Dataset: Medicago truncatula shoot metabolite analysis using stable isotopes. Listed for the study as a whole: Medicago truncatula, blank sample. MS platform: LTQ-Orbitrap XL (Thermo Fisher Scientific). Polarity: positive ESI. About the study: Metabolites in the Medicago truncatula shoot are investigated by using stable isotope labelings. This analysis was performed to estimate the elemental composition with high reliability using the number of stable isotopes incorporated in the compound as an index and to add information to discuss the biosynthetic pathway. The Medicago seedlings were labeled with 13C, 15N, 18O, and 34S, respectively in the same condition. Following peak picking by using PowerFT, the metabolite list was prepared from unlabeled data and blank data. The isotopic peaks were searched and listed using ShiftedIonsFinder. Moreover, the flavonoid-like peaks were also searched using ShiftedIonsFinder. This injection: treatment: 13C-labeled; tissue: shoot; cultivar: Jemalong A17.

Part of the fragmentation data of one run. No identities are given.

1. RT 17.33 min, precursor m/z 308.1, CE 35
141.1,999
140.1,776
139.2,208
290.2,64
169.2,63
168.1,46
289.2,37
291.2,36

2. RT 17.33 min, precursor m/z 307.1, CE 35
140.1,999
141.1,523
139.0,342
289.3,100
168.1,54
288.7,45
167.1,38
290.3,34

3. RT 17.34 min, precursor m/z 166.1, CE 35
120.0,999
149.1,51

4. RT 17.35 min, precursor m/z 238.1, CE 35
220.0,999
174.1,778
210.3,85
192.0,55
191.2,54
146.1,45
196.2,37
223.4,32

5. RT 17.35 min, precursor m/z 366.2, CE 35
350.3,999
349.3,343
229.1,30

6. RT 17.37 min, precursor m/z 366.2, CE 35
350.2,999
349.2,937
351.2,590
229.1,52
230.2,43

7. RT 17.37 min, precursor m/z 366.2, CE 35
349.2,999
348.2,224

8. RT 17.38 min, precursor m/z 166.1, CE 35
120.0,999
149.0,51

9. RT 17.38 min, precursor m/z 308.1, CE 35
141.1,999
140.1,857
290.3,239
244.3,94
168.2,66
289.6,47
298.9,43
126.1,43
169.1,41
291.3,37

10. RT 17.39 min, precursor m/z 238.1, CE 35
220.1,999
174.1,799
210.2,102
192.1,60
191.0,52
196.2,42
223.2,39
146.1,38
193.1,36
209.2,35

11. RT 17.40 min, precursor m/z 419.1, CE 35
307.0,999
289.0,760
163.1,636
145.0,556
271.1,249
400.4,216
127.1,204
401.3,203
251.2,176
399.3,146

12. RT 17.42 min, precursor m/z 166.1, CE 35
120.1,999
149.1,54

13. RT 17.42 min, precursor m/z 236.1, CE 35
220.0,999
174.0,764
210.3,154
209.2,69
196.2,69
193.1,62
192.1,58
191.1,54
223.3,52
146.2,40

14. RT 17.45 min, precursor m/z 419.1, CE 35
288.9,999
307.2,770
163.0,672
145.0,575
401.3,474
251.1,317
373.0,282
374.2,282
271.0,273
306.5,216

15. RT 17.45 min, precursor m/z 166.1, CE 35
120.0,999
149.1,48
124.1,31

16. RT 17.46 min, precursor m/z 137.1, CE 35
90.0,999
95.1,66
120.0,58
81.1,44
118.9,43
91.0,39
109.0,38
127.8,37

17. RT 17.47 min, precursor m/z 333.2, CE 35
297.9,999
238.0,193
280.0,158
256.1,112
315.3,43

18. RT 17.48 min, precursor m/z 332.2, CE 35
298.2,999
299.1,757
300.0,245
238.1,160
239.1,147
281.1,146
297.4,135
280.1,127
257.2,101
256.3,100

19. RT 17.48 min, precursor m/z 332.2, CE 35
297.9,999
238.0,199
280.2,158
256.1,99

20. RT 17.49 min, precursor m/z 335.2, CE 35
300.0,999
299.2,445
305.0,222
240.1,216
317.2,178
282.1,164
258.2,144
289.2,63
281.3,62
239.2,55

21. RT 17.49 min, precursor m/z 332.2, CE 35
296.9,999
237.0,215
279.1,162
255.2,94
254.6,41

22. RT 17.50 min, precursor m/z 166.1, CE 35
120.0,999
149.1,53

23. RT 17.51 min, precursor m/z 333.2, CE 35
298.0,999
297.0,803
299.0,427
238.1,216
280.1,138
237.0,126
256.1,123
279.1,118
239.2,104
255.1,95

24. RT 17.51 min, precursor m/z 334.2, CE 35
298.9,999
239.1,169
281.1,136
257.1,107
238.5,45
256.4,36
304.2,33

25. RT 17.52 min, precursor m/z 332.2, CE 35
296.9,999
237.0,212
279.1,134
255.0,129

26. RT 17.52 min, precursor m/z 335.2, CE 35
300.1,999
299.5,421
304.9,266
282.1,251
240.2,234
258.1,165
257.3,51
239.3,51
317.1,47
229.9,44

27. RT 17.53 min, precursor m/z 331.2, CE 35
296.0,999
236.1,264
278.1,182
295.4,170
254.2,151
313.3,31

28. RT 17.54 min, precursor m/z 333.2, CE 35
298.0,999
297.0,811
299.1,474
238.1,180
280.1,131
237.1,121
239.2,116
279.1,106
256.1,99
255.1,97

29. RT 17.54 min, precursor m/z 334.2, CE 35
299.0,999
298.3,245
239.2,166
281.2,159
257.2,145
238.6,92
303.9,61
280.5,35

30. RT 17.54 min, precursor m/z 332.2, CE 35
297.0,999
237.2,159
279.1,143
255.2,122
236.5,53
